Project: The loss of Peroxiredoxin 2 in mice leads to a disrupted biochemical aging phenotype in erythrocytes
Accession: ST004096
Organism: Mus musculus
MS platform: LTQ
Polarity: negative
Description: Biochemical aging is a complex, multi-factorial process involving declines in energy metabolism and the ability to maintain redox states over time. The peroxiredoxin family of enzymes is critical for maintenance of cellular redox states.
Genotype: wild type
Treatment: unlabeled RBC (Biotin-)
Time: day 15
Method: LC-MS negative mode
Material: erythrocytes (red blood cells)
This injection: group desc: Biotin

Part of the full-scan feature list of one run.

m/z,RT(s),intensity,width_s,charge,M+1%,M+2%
268.3,129,1.8e3,4,-,-,-
462.0,129,1.7e3,3,-,-,-
316.5,129,1.7e3,17,-,-,-
663.1,129,1.3e3,3,-,-,-
342.2,129,1.3e3,4,-,-,-
624.0,129,9.0e3,3,-,-,-
292.0,129,6.0e3,4,1,33,-
647.6,129,4.0e3,4,1,28,19
270.0,129,3.6e3,2,-,-,-
938.1,129,3.3e3,3,-,-,-
244.2,129,2.3e3,3,-,-,-
478.3,129,1.8e3,3,-,-,-
452.3,129,1.6e3,2,-,-,-
339.3,129,1.1e4,2,1,20,-
252.8,129,8.7e3,3,-,-,-
455.4,129,2.0e3,2,-,-,-
671.3,129,1.4e3,4,-,-,-
670.4,130,1.8e3,2,-,-,-
438.2,130,1.4e3,4,-,-,-
203.1,131,2.6e3,3,-,-,-
215.1,131,3.2e3,5,-,-,-
216.1,131,1.6e3,3,-,-,-
314.0,131,1.4e3,5,-,-,-
132.3,132,4.1e3,18,-,-,-
245.0,132,1.8e3,3,-,-,-
381.1,132,1.7e3,3,-,-,-
267.2,133,2.0e3,12,-,-,-
246.2,133,1.4e3,13,-,-,-
313.2,133,1.4e3,7,-,-,-
192.1,133,3.1e3,3,-,-,-
330.7,133,1.9e3,4,-,-,-
784.2,134,3.4e3,2,-,-,-
191.1,134,3.3e3,2,-,-,-
266.5,135,1.7e3,3,-,-,-
193.1,136,1.7e3,25,-,-,-
372.7,137,2.3e3,6,-,-,-
331.3,137,1.4e3,6,-,-,-
417.3,138,1.8e3,4,-,-,-
558.1,138,1.5e3,3,-,-,-
244.8,138,3.1e3,6,-,-,-
391.1,138,2.4e3,3,-,-,-
192.3,139,1.5e3,5,-,-,-
316.7,140,3.5e3,12,-,-,-
372.1,140,1.4e3,10,-,-,-
120.3,141,3.5e3,3,-,-,-
476.1,141,1.4e3,3,-,-,-
383.2,141,1.0e4,2,1,29,10
156.4,141,2.8e3,13,-,-,-
306.2,143,1.4e3,5,-,-,-
372.6,144,2.3e3,14,-,-,-
573.4,144,2.2e3,2,1,28,-
242.4,145,1.7e3,12,-,-,-
275.0,145,1.3e3,26,-,-,-
210.2,145,2.7e3,2,-,-,-
244.8,145,2.7e3,7,-,-,-
238.1,146,4.3e3,3,-,-,-
206.2,146,4.0e3,2,-,-,-
372.9,146,2.1e3,6,-,-,-
312.3,146,1.6e3,9,-,-,-
160.3,147,2.4e3,10,-,-,-
417.3,147,2.3e3,3,-,-,-
358.3,147,2.2e3,3,-,-,-
156.3,148,2.2e3,7,-,-,-
126.2,149,1.0e4,2,-,-,-
254.3,149,1.0e4,5,-,-,-
272.1,149,4.1e3,3,-,-,-
327.0,149,1.6e3,2,-,-,-
330.2,149,1.6e3,5,-,-,-
356.1,149,1.3e3,6,-,-,-
250.3,149,1.9e3,9,-,-,-
144.3,150,4.1e3,14,-,-,-
400.8,150,1.5e3,10,-,-,-
286.7,150,1.5e3,6,-,-,-
259.0,151,1.5e3,4,-,-,-
427.3,151,1.1e4,3,-,-,-
237.1,151,3.0e3,4,-,-,-
316.5,151,1.7e3,3,-,-,-
372.2,151,1.5e3,5,-,-,-
222.5,151,1.4e3,8,-,-,-
148.1,152,7.0e3,2,-,-,-
617.3,152,1.7e3,3,-,-,-
228.3,153,2.7e3,4,-,-,-
328.7,153,2.7e3,32,-,-,-
373.0,153,2.2e3,5,-,-,-
388.9,154,1.3e3,2,-,-,-
250.7,154,2.9e3,13,-,-,-
357.0,155,3.4e3,4,1,36,25
132.2,155,3.2e3,6,-,-,-
363.9,155,2.3e3,4,-,-,-
327.7,155,1.3e3,4,-,-,-
557.7,155,1.3e3,4,-,-,-
375.0,156,1.4e3,4,-,-,-
389.1,156,3.6e3,2,1,39,-
120.3,156,2.6e3,10,-,-,-
333.6,156,1.5e3,8,-,-,-
228.9,157,8.5e3,25,-,-,-
312.7,157,2.0e3,11,-,-,-
316.4,157,1.8e3,3,-,-,-
370.9,157,1.4e3,7,-,-,-
240.1,157,1.3e3,6,-,-,-
